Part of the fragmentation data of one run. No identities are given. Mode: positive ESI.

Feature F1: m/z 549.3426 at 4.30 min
dominant [over 50%]: 549.3427,300.1828 | intermediate [15 to 50%]: 425.2678,299.1750 | minor [up to 15%]: 499.2597,481.2460,463.2373,424.2591,301.1869,227.1528

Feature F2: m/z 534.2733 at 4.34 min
dominant [over 50%]: 465.2537,447.2420,429.2332 | intermediate [15 to 50%]: 483.2628,411.2193 | minor [up to 15%]: 466.2638,448.2476,426.3020,257.1126,70.0654

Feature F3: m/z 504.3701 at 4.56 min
dominant [over 50%]: 504.3685 | intermediate [15 to 50%]: 486.3491,485.3376 | minor [up to 15%]: 487.3591,468.3308,467.3293,371.2823,356.2593,137.0713,105.0699

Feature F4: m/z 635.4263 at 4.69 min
dominant [over 50%]: 390.3009,372.2903 | intermediate [15 to 50%]: 635.4315,228.1226 | minor [up to 15%]: 545.3930,503.3448,355.2623,246.1339,202.0842,200.1281

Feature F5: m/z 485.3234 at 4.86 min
dominant [over 50%]: 467.3260 | intermediate [15 to 50%]: 468.3178,461.4483,326.0032,271.2371,242.3025,191.9023,121.1012,107.0857,95.0854

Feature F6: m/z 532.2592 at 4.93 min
dominant [over 50%]: 463.2360 | intermediate [15 to 50%]: 481.2488,461.2694,417.3340,399.3284,381.3142,312.3814 | minor [up to 15%]: 338.8490,280.8506,169.1015

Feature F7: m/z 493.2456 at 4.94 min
dominant [over 50%]: 465.2543,447.2437 | minor [up to 15%]: 466.2520,448.2454,429.2306,423.2891,411.2232,163.8622,107.0853,81.0698

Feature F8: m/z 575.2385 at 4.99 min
dominant [over 50%]: 450.1551,330.0972 | intermediate [15 to 50%]: 575.2388 | minor [up to 15%]: 451.1573,312.0868,304.1173,270.0753,166.0867,126.0915,83.0857

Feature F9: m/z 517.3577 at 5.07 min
dominant [over 50%]: 517.3558 | minor [up to 15%]: 500.3326,499.3388,466.2554,449.2574,254.2607,119.8983,104.0714,98.0598,97.0465

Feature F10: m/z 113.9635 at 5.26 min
dominant [over 50%]: 90.9478,72.9375,71.0294 | intermediate [15 to 50%]: 113.9638,108.9582,80.0346 | minor [up to 15%]: 99.0060,91.0011,90.0007,70.0290

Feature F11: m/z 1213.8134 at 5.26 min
dominant [over 50%]: 447.2421 | intermediate [15 to 50%]: 448.2467,431.2476,429.2314 | minor [up to 15%]: 823.5389,821.5189,465.2509,449.2530,430.2363,413.2364

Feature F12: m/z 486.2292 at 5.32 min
dominant [over 50%]: 445.2040 | intermediate [15 to 50%]: 463.2148,427.1914 | minor [up to 15%]: 486.2263,468.3141,467.3183,446.2086,409.1863,387.1633,204.1029

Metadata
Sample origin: Rattus norvegicus
Instrument: maXis
Sample: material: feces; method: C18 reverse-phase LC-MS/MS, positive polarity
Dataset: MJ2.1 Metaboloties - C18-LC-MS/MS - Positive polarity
